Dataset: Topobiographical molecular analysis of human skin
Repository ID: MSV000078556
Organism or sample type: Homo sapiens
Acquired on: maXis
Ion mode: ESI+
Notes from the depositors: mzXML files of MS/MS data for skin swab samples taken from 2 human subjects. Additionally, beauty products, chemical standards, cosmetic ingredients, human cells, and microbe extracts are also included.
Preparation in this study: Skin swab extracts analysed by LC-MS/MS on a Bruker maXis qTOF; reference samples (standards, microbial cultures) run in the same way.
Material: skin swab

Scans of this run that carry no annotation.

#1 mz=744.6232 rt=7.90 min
(173.153; 100); (727.557; 65); (133.086; 61); (233.172; 40); (301.219; 39); (231.196; 38); (175.131; 35); (115.110; 31); (241.201; 24); (521.407; 23); (272.200; 22); (261.211; 22); (485.234; 20); (251.184; 19); (289.237; 19); (729.564; 19); (221.143; 18); (107.969; 17); (161.116; 17); (728.562; 17); (159.136; 16); (349.264; 16)

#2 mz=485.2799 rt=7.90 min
(474.356; 100); (473.851; 88); (476.838; 77); (474.854; 62); (476.335; 57); (482.863; 54); (406.384; 51); (482.376; 49); (102.065; 40); (195.121; 40); (173.156; 37); (407.390; 37); (264.149; 35); (349.176; 35); (447.790; 35); (459.053; 35); (338.105; 34); (361.267; 34); (141.115; 32); (339.338; 32); (392.182; 32); (477.825; 32)

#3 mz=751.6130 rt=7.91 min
(749.538; 100); (749.403; 69); (743.545; 62); (231.194; 60); (331.296; 59); (173.155; 57); (115.110; 55); (365.139; 48); (743.055; 47); (233.171; 43); (97.115; 40); (174.143; 40); (299.232; 40); (607.838; 40); (101.099; 38); (270.736; 38); (570.182; 38); (338.335; 36); (359.908; 36); (550.968; 34); (604.157; 34); (671.507; 34)

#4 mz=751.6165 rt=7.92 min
(173.154; 100); (749.542; 57); (117.090; 55); (289.236; 45); (365.136; 45); (743.072; 43); (231.195; 40); (485.241; 40); (373.242; 36); (744.595; 36); (159.147; 35); (281.258; 35); (146.095; 33); (157.124; 33); (269.723; 33); (234.179; 31); (359.769; 31); (128.955; 29); (628.694; 29); (174.160; 28); (175.137; 28); (385.806; 28)

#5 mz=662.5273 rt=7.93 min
(145.121; 100); (365.148; 56); (649.536; 51); (659.547; 49); (205.141; 47); (181.126; 44); (107.966; 42); (398.880; 42); (270.709; 40); (404.986; 40); (161.114; 37); (574.682; 37); (134.085; 35); (169.068; 35); (217.183; 33); (659.512; 33); (383.165; 32); (501.225; 28); (660.529; 26); (658.534; 25)

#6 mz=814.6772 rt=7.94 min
(797.611; 100); (798.599; 79); (529.331; 66); (96.085; 61); (145.018; 61); (109.102; 55); (811.573; 55); (249.164; 53); (591.862; 53); (111.119; 50); (213.140; 50); (267.168; 50); (486.281; 50); (807.435; 47); (753.581; 45); (799.580; 39); (799.656; 39)

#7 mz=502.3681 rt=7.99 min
(405.357; 100); (406.358; 35); (195.121; 12); (407.370; 8); (422.384; 6); (299.301; 6); (133.086; 4); (177.092; 4); (185.116; 4); (118.928; 4); (143.066; 4); (225.111; 4); (189.048; 3); (200.951; 3); (423.379; 3); (435.923; 3); (112.087; 3); (239.912; 3); (300.305; 3); (302.843; 3); (483.837; 3); (124.992; 3)

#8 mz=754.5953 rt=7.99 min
(752.075; 100); (751.571; 97); (752.574; 63); (753.076; 35); (173.154; 22); (117.093; 22); (115.113; 12); (529.272; 12); (231.191; 11); (233.169; 10); (289.234; 9); (174.160; 7); (743.560; 7); (744.058; 6); (269.736; 5); (614.384; 5); (752.199; 5); (133.088; 4); (327.761; 4); (175.156; 4); (465.571; 4); (175.132; 4)

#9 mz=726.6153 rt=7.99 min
(709.543; 100); (710.548; 50); (221.139; 38); (133.089; 32); (661.493; 30); (529.281; 26); (339.324; 25); (177.110; 24); (250.201; 24); (265.164; 24); (114.089; 21); (123.125; 21); (375.723; 21); (583.216; 21); (159.134; 20); (714.524; 20); (103.055; 18); (445.392; 18); (527.995; 18); (531.262; 18); (365.127; 17); (383.353; 16)

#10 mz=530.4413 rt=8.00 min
(398.860; 100); (528.207; 92); (528.497; 92); (285.133; 87); (406.363; 87); (461.253; 87); (157.114; 83); (175.124; 83); (282.283; 83); (411.066; 83); (424.222; 83); (179.111; 79); (308.121; 79); (452.406; 79); (526.899; 79); (142.939; 75); (450.411; 75)

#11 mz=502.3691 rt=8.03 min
(405.357; 100); (406.360; 17); (195.120; 14); (422.383; 6); (299.293; 4); (407.362; 4); (408.367; 3); (177.112; 2); (196.124; 2)

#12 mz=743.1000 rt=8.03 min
(173.153; 100); (115.112; 68); (231.196; 63); (233.177; 39); (117.090; 35); (414.829; 33); (328.256; 31); (269.718; 30); (423.828; 30); (289.239; 28); (356.787; 28); (291.217; 27); (298.742; 27); (529.274; 25); (365.789; 22); (561.412; 22); (657.496; 21); (232.202; 20); (659.245; 20); (336.772; 19); (472.858; 19); (739.526; 19)

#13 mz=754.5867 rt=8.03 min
(751.572; 100); (752.077; 92); (752.576; 42); (753.077; 19); (115.112; 13); (231.197; 13); (173.155; 12); (117.092; 8); (744.066; 7); (530.942; 5); (175.131; 5); (369.260; 5); (530.275; 5); (743.057; 5); (743.568; 4); (749.127; 4); (174.158; 4); (746.032; 4); (387.266; 4); (323.196; 4); (205.104; 4); (330.746; 4)

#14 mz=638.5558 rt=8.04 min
(621.493; 100); (622.495; 40); (133.086; 37); (221.142; 35); (623.501; 34); (109.104; 23); (371.228; 23); (353.212; 19); (339.324; 16); (95.086; 16); (177.115; 16); (559.426; 15); (577.471; 15); (227.240; 12); (434.198; 12); (384.361; 12); (544.217; 12); (153.172; 11); (266.165; 11); (579.487; 11); (271.987; 11); (376.838; 11)

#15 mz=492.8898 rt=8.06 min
(484.348; 100); (173.153; 73); (481.871; 59); (484.852; 46); (482.371; 45); (482.874; 32); (272.196; 31); (115.113; 30); (231.195; 29); (243.178; 24); (269.717; 24); (490.388; 23); (214.153; 19); (485.347; 18); (490.888; 17); (483.383; 15); (233.175; 15); (117.092; 13); (270.215; 13); (328.262; 12); (174.153; 12); (301.220; 11)

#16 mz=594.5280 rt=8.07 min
(577.468; 100); (578.470; 32); (327.200; 16); (177.112; 14); (579.469; 14); (221.140; 13); (383.352; 13); (133.086; 13); (97.100; 9); (339.321; 8); (592.485; 7); (186.126; 7); (153.159; 6); (199.140; 6); (261.110; 6); (277.288; 6); (176.783; 6); (478.912; 6); (577.554; 6); (111.115; 6); (285.139; 6); (309.193; 6)

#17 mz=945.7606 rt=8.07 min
(173.153; 100); (231.194; 49); (289.238; 36); (291.210; 23); (115.110; 22); (232.193; 19); (116.118; 17); (191.161; 15); (347.280; 15); (233.174; 12); (174.161; 9); (159.137; 9); (203.136; 9); (425.172; 9); (574.302; 9); (117.092; 8); (407.298; 8); (691.452; 8); (217.184; 8); (233.203; 8); (234.179; 8); (247.187; 8)

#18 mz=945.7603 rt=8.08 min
(173.154; 100); (231.195; 67); (407.290; 18); (233.176; 17); (115.111; 15); (117.089; 15); (289.239; 14); (291.216; 12); (115.076; 12); (174.158; 12); (347.273; 12); (355.374; 9); (460.058; 9); (232.198; 8); (307.250; 8); (160.144; 8); (365.291; 8); (573.290; 8); (233.200; 7); (234.176; 7); (249.206; 7); (441.278; 7)

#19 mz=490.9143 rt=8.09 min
(481.871; 100); (484.349; 82); (482.375; 57); (173.153; 37); (485.354; 28); (115.111; 26); (482.871; 25); (231.195; 25); (243.176; 22); (301.218; 18); (484.852; 18); (269.718; 16); (214.156; 15); (298.737; 14); (371.242; 13); (289.238; 12); (473.353; 12); (405.316; 11); (233.175; 11); (175.131; 10); (272.701; 10); (447.293; 10)

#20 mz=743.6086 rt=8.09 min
(173.155; 100); (115.110; 95); (231.196; 87); (233.178; 67); (298.744; 54); (117.091; 53); (573.294; 51); (175.128; 49); (574.298; 49); (482.387; 45); (249.200; 37); (394.814; 37); (675.465; 37); (327.764; 36); (385.803; 36); (647.451; 36); (539.913; 35); (444.354; 33); (232.196; 32); (302.712; 32); (357.288; 32); (330.231; 31)

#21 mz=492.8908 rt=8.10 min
(173.154; 100); (481.873; 96); (482.372; 95); (484.351; 91); (490.386; 55); (115.112; 45); (484.850; 42); (243.176; 39); (231.195; 36); (482.874; 31); (214.154; 30); (490.884; 23); (485.352; 22); (232.191; 18); (269.718; 18); (272.196; 15); (270.224; 15); (347.274; 14); (174.156; 13); (117.091; 12); (251.187; 11); (273.189; 10)

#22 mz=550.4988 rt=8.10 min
(533.442; 100); (471.365; 98); (534.444; 50); (472.374; 39); (450.389; 28); (283.172; 24); (451.386; 20); (449.381; 15); (535.445; 11); (467.419; 11); (265.166; 10); (473.377; 10); (383.349; 10); (111.119; 9); (339.331; 9); (177.114; 9); (133.090; 8); (240.154; 7); (239.149; 7); (290.851; 7); (195.212; 6); (219.132; 6)

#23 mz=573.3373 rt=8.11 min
(494.447; 100); (495.446; 58); (470.350; 49); (142.940; 48); (571.399; 44); (450.395; 38); (453.358; 38); (499.353; 38); (528.407; 36); (570.291; 36); (304.215; 35); (532.289; 35); (141.109; 29); (172.104; 28); (238.854; 28); (405.318; 28); (469.348; 26); (337.101; 22)

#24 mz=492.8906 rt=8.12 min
(484.350; 100); (481.871; 69); (173.153; 56); (482.372; 54); (484.850; 49); (115.111; 31); (243.174; 28); (490.383; 28); (231.195; 23); (272.198; 21); (482.876; 17); (214.155; 16); (269.718; 15); (301.216; 15); (490.886; 15); (289.239; 14); (485.351; 12); (291.218; 12); (405.317; 11); (174.155; 10); (232.198; 10); (272.698; 9)

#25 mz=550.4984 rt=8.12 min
(471.366; 100); (533.441; 44); (472.372; 40); (451.381; 22); (534.444; 20); (283.173; 20); (177.114; 12); (467.409; 10); (473.370; 10); (449.383; 9); (200.174; 8); (221.151; 8); (117.089; 7); (133.086; 7); (170.994; 7); (272.905; 7); (287.218; 7); (343.319; 7); (548.297; 7); (127.144; 7); (153.162; 7); (233.185; 7)

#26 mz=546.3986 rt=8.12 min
(449.383; 100); (466.410; 66); (450.387; 38); (467.415; 15); (533.446; 8); (543.419; 8); (451.393; 7); (468.419; 7); (133.085; 7); (239.149; 6); (544.422; 6); (108.078; 6); (127.108; 6); (503.467; 6); (283.172; 5); (430.943; 5); (536.978; 5); (124.991; 5); (383.349; 5); (439.250; 5); (177.114; 4); (210.925; 4)

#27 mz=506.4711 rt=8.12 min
(489.415; 100); (490.416; 33); (173.152; 24); (133.085; 21); (221.137; 21); (239.150; 19); (339.326; 15); (134.090; 15); (491.424; 14); (185.133; 13); (503.317; 12); (449.798; 11); (395.247; 9); (166.088; 9); (101.097; 9); (207.216; 9); (343.772; 9); (147.082; 8); (135.090; 8); (283.088; 8); (117.088; 7); (231.195; 7)

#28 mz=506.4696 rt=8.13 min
(489.416; 100); (239.148; 44); (490.416; 39); (177.111; 24); (133.085; 23); (491.427; 14); (151.097; 13); (491.286; 12); (339.321; 10); (172.858; 9); (485.814; 8); (208.891; 8); (465.365; 8); (153.159; 8); (214.154; 8); (489.513; 7); (97.101; 7); (112.121; 7); (467.886; 7); (115.112; 7); (167.178; 7); (251.151; 7)

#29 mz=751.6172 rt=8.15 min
(115.110; 100); (117.090; 99); (173.154; 97); (231.195; 52); (743.058; 51); (174.155; 42); (233.179; 41); (749.412; 27); (232.195; 26); (313.196; 23); (175.131; 23); (371.240; 20); (745.528; 17); (177.132; 15); (562.385; 15); (748.658; 15); (289.233; 15); (298.733; 15); (722.582; 15); (749.910; 15)

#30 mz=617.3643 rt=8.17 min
(538.468; 100); (497.382; 92); (539.463; 51); (192.939; 49); (237.082; 49); (537.448; 46); (289.233; 44); (393.802; 42); (249.080; 41); (261.223; 39); (373.215; 39); (513.357; 39); (131.009; 37); (239.082; 37); (572.930; 34); (219.096; 32); (339.298; 32); (346.861; 32); (385.006; 32); (425.320; 32); (454.226; 32); (506.018; 32)

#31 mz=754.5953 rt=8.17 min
(752.073; 100); (751.572; 89); (752.578; 52); (753.080; 18); (173.153; 16); (233.173; 10); (115.110; 9); (175.129; 9); (117.091; 8); (617.329; 8); (231.194; 7); (744.065; 7); (269.722; 6); (743.059; 5); (751.428; 5); (752.387; 5); (751.760; 5); (743.573; 4); (243.178; 4); (214.151; 4); (299.741; 4); (752.453; 4)

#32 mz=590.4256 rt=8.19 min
(510.438; 100); (493.410; 75); (511.435; 58); (494.413; 23); (337.097; 14); (515.387; 12); (343.324; 10); (553.383; 10); (512.427; 9); (551.388; 9); (133.090; 8); (252.849; 8); (335.883; 8); (249.164; 8); (545.350; 8); (233.920; 7); (289.142; 7); (311.249; 7); (365.133; 7); (369.288; 7); (503.320; 7); (265.174; 7)

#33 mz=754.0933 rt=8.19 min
(751.574; 100); (752.075; 98); (752.575; 37); (173.153; 15); (115.111; 10); (117.090; 10); (743.562; 5); (298.739; 5); (744.071; 5); (234.183; 4); (365.142; 4); (480.382; 3); (175.131; 3); (743.059; 3); (745.539; 3); (233.173; 3); (749.517; 3); (429.283; 3); (214.168; 3); (617.337; 3); (752.382; 3); (598.463; 3)

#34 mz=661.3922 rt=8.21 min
(582.485; 100); (541.409; 78); (542.409; 65); (557.413; 54); (261.188; 37); (583.507; 37); (205.101; 34); (524.830; 34); (337.228; 33); (543.420; 31); (365.136; 30); (505.285; 30); (178.112; 29); (385.767; 29); (581.483; 29); (177.113; 28); (207.068; 28); (453.210; 28); (133.083; 27); (239.095; 27); (254.284; 27); (289.122; 27)

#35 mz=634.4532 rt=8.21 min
(554.460; 100); (555.465; 38); (559.418; 34); (537.438; 31); (556.475; 15); (631.444; 12); (177.112; 11); (203.164; 11); (484.122; 10); (327.207; 10); (538.441; 9); (211.243; 9); (221.134; 9); (574.887; 9); (233.167; 8); (369.793; 8); (384.920; 8); (583.385; 8); (554.589; 6); (554.542; 5)

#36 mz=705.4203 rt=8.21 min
(365.136; 100); (585.433; 40); (586.435; 40); (582.490; 31); (604.440; 27); (309.125; 23); (513.379; 23); (625.408; 23); (283.119; 21); (252.155; 19); (577.713; 18); (628.684; 17); (662.445; 17); (221.058; 16); (331.198; 16); (353.144; 16); (235.154; 15); (239.095; 15); (297.179; 15); (366.132; 15); (469.350; 15); (587.437; 15)

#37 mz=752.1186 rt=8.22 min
(173.154; 100); (231.198; 65); (269.722; 55); (749.408; 53); (743.056; 43); (214.154; 41); (117.090; 38); (115.111; 37); (233.176; 36); (289.237; 36); (243.172; 34); (327.760; 32); (743.561; 30); (174.158; 29); (299.242; 29); (750.418; 25); (270.715; 24); (319.742; 24); (241.204; 23); (261.207; 23); (356.786; 23); (212.180; 22)

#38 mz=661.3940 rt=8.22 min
(541.407; 100); (542.410; 52); (582.492; 51); (239.092; 40); (581.466; 38); (287.140; 36); (142.939; 29); (299.292; 28); (543.409; 24); (557.406; 22); (265.106; 22); (658.511; 20); (134.092; 18); (524.092; 18); (131.006; 17); (573.420; 17); (107.975; 16); (283.112; 16); (362.141; 16); (221.140; 16); (243.126; 16); (309.124; 16)

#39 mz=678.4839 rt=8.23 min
(598.489; 100); (365.135; 64); (603.441; 41); (581.462; 30); (599.491; 29); (582.490; 27); (337.103; 14); (366.134; 12); (405.358; 11); (583.480; 11); (600.482; 11); (107.971; 10); (597.505; 10); (598.346; 10); (208.019; 9); (599.728; 9); (617.295; 9); (327.993; 9); (502.295; 9); (578.167; 9); (601.499; 9); (184.889; 8)

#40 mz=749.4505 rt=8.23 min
(173.153; 100); (629.461; 78); (231.196; 71); (115.112; 69); (269.721; 47); (743.068; 46); (743.557; 41); (272.197; 39); (298.737; 32); (327.761; 31); (214.151; 30); (386.302; 29); (241.199; 28); (648.466; 26); (175.135; 24); (233.173; 24); (270.223; 24); (631.473; 23); (291.216; 23); (661.355; 23); (299.240; 22); (234.176; 21)

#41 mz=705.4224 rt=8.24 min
(585.434; 100); (586.440; 43); (365.136; 34); (142.938; 32); (582.491; 29); (366.145; 25); (151.036; 23); (239.096; 21); (361.271; 21); (583.490; 21); (625.491; 21); (627.475; 17); (240.097; 17); (541.406; 17); (587.442; 17); (617.341; 17); (243.101; 15); (299.287; 15); (355.243; 15); (302.214; 14); (537.390; 14); (619.708; 14)

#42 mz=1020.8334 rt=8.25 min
(173.152; 100); (1004.746; 93); (661.359; 91); (231.194; 86); (289.234; 79); (443.314; 56); (348.288; 53); (749.418; 53); (407.314; 51); (226.955; 49); (291.220; 49); (483.374; 49); (732.417; 49); (470.768; 47); (541.401; 47); (662.361; 47); (869.692; 47); (191.104; 44); (405.324; 44); (705.378; 35); (927.598; 30)

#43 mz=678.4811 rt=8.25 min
(598.489; 100); (599.490; 58); (603.438; 29); (581.459; 28); (365.135; 20); (337.102; 19); (299.290; 13); (600.495; 9); (431.320; 9); (131.070; 9); (209.113; 9); (595.340; 9); (115.109; 8); (367.796; 8); (602.356; 8); (117.090; 7); (366.130; 6); (338.113; 6); (582.478; 5)

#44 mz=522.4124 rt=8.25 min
(511.393; 100); (510.891; 88); (519.408; 75); (513.368; 64); (519.908; 46); (115.111; 44); (513.871; 36); (243.175; 35); (173.153; 33); (511.888; 32); (270.220; 29); (233.182; 27); (520.408; 26); (231.197; 23); (174.158; 22); (512.393; 22); (117.090; 21); (330.235; 18); (327.759; 17); (185.136; 16); (514.377; 16); (311.297; 15)

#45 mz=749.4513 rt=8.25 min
(629.463; 100); (231.194; 89); (115.111; 79); (173.154; 67); (298.735; 54); (630.465; 47); (233.174; 46); (289.235; 46); (269.722; 43); (174.157; 36); (299.242; 34); (347.277; 32); (117.095; 31); (626.515; 30); (243.181; 30); (597.486; 28); (648.466; 28); (743.557; 28); (649.472; 24); (661.354; 23); (406.317; 22); (291.213; 21)

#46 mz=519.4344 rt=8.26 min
(510.893; 100); (511.396; 51); (513.370; 36); (173.154; 30); (115.112; 19); (511.895; 17); (513.872; 17); (231.196; 11); (328.263; 11); (117.090; 11); (269.720; 10); (289.235; 10); (327.761; 8); (214.157; 7); (298.739; 7); (233.172; 7); (270.224; 6); (330.236; 6); (405.320; 6); (243.176; 6); (512.405; 6); (272.197; 5)

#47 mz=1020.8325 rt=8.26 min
(173.154; 100); (117.089; 74); (1003.753; 57); (231.193; 52); (175.129; 44); (115.115; 37); (289.237; 37); (1004.746; 33); (233.175; 29); (347.273; 27); (177.150; 24); (1003.886; 24); (291.221; 23); (405.327; 23); (381.126; 21); (173.185; 21); (249.200; 21); (115.075; 20); (247.188; 20); (365.280; 20); (101.097; 19); (174.160; 19)

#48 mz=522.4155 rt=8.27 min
(511.393; 100); (510.894; 86); (519.406; 64); (513.370; 59); (173.153; 49); (519.907; 46); (115.112; 45); (513.869; 37); (520.407; 34); (511.897; 33); (514.371; 25); (298.743; 21); (233.177; 20); (269.721; 19); (243.174; 17); (289.238; 17); (214.155; 16); (231.196; 16); (301.221; 16); (117.090; 15); (347.281; 13); (299.246; 12)

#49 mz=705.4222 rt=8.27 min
(585.432; 100); (365.134; 54); (586.431; 24); (625.487; 24); (626.487; 24); (604.452; 23); (142.939; 22); (327.151; 18); (287.164; 17); (317.322; 17); (686.661; 17); (237.069; 17); (541.410; 17); (111.113; 16); (236.164; 16); (292.828; 16); (540.305; 16); (587.451; 16); (177.107; 15); (291.289; 15); (366.137; 15); (434.820; 15)

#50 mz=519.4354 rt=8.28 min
(510.891; 100); (511.392; 86); (173.154; 53); (513.369; 43); (511.894; 30); (513.871; 29); (231.195; 21); (115.111; 20); (269.720; 18); (327.760; 14); (117.091; 13); (214.155; 12); (272.196; 11); (301.217; 11); (298.741; 11); (243.175; 10); (512.395; 10); (405.322; 8); (289.235; 8); (175.131; 7); (233.174; 7); (328.262; 7)

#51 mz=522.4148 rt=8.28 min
(513.370; 100); (511.395; 96); (510.893; 88); (519.908; 73); (519.404; 73); (173.153; 72); (513.872; 50); (231.195; 48); (511.895; 40); (243.174; 35); (214.155; 34); (520.404; 32); (272.198; 28); (269.720; 26); (115.112; 25); (232.198; 18); (327.758; 17); (512.402; 15); (514.369; 15); (233.174; 14); (289.238; 14); (298.742; 12)

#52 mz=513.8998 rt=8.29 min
(510.892; 100); (173.153; 87); (117.091; 58); (511.395; 50); (214.157; 42); (115.111; 40); (231.196; 39); (174.157; 36); (272.201; 35); (243.174; 34); (405.321; 32); (511.895; 30); (241.198; 27); (233.174; 26); (269.720; 26); (464.831; 25); (298.741; 25); (347.278; 24); (327.762; 23); (272.701; 22); (291.217; 22); (175.132; 20)

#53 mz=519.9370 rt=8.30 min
(510.892; 100); (511.393; 51); (513.370; 41); (173.154; 37); (513.871; 20); (511.893; 16); (231.196; 15); (117.091; 14); (115.111; 14); (269.720; 12); (243.176; 9); (272.196; 9); (233.174; 8); (298.740; 8); (514.373; 6); (214.155; 6); (174.157; 5); (512.395; 5); (175.134; 5); (330.232; 5); (327.759; 5); (289.237; 4)

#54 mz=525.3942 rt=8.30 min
(522.387; 100); (522.887; 38); (521.884; 35); (513.873; 35); (523.386; 29); (173.153; 22); (514.371; 19); (214.156; 14); (513.370; 11); (301.214; 11); (330.744; 10); (231.197; 9); (514.871; 8); (243.177; 7); (348.279; 6); (273.200; 6); (185.131; 6); (301.723; 6); (515.371; 6); (272.198; 5); (523.454; 5); (233.175; 4)

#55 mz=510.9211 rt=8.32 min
(173.153; 100); (115.111; 56); (231.197; 52); (214.156; 43); (233.175; 27); (269.718; 24); (272.196; 24); (298.741; 18); (117.091; 16); (405.318; 15); (174.157; 14); (243.175; 13); (330.234; 13); (327.760; 13); (175.132; 12); (347.284; 11); (241.201; 10); (301.219; 10); (185.134; 10); (270.220; 10); (291.218; 10); (212.181; 10)

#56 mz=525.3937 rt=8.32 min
(522.385; 100); (522.887; 56); (513.872; 40); (173.153; 37); (514.373; 29); (513.366; 24); (521.883; 24); (523.387; 21); (214.154; 20); (272.702; 14); (243.175; 14); (514.874; 13); (185.135; 10); (117.091; 9); (231.195; 9); (272.195; 8); (115.111; 7); (232.136; 7); (387.269; 7); (273.199; 7); (255.163; 6); (330.741; 6)

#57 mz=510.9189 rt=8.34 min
(173.153; 100); (115.111; 98); (231.194; 53); (214.157; 49); (243.176; 41); (269.720; 39); (289.239; 26); (405.323; 25); (233.176; 24); (117.091; 22); (298.742; 22); (116.112; 21); (175.134; 20); (270.223; 19); (299.747; 18); (347.276; 18); (299.237; 18); (270.720; 17); (193.145; 16); (463.359; 16); (502.374; 15); (176.138; 15)

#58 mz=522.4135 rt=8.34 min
(511.392; 100); (513.371; 93); (510.892; 92); (519.908; 85); (513.871; 70); (173.153; 51); (519.404; 42); (511.899; 37); (115.112; 27); (514.375; 26); (520.412; 24); (117.091; 22); (174.157; 20); (514.872; 20); (231.193; 20); (243.176; 19); (185.131; 18); (233.173; 16); (270.220; 15); (214.158; 14); (116.114; 14); (330.240; 12)

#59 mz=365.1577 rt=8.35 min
(305.266; 100); (133.085; 95); (347.283; 95); (298.177; 90); (363.216; 90)

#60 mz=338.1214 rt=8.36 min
(239.235; 100); (335.233; 91); (336.253; 91); (255.105; 87); (237.231; 83)

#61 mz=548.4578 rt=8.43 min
(539.914; 100); (540.417; 71); (540.916; 41); (231.195; 36); (173.153; 32); (269.720; 27); (542.396; 27); (542.896; 23); (115.110; 21); (233.178; 13); (298.739; 9); (299.742; 9); (356.789; 9); (543.381; 9); (270.706; 9); (299.239; 9); (485.345; 8); (301.216; 8); (541.413; 8); (289.238; 8); (328.259; 7); (214.157; 7)

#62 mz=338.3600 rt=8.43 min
(303.303; 100); (150.138; 95); (99.082; 86); (141.111; 86); (254.247; 86); (296.322; 86); (321.312; 64)

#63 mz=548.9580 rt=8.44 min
(539.915; 100); (542.389; 86); (540.416; 76); (173.155; 27); (540.916; 26); (231.195; 23); (115.111; 21); (269.717; 18); (542.893; 18); (298.737; 16); (117.090; 14); (356.781; 14); (405.316; 14); (301.223; 13); (299.241; 13); (175.129; 12); (270.216; 12); (212.186; 10); (159.134; 10); (541.411; 9); (233.176; 9); (214.151; 9)
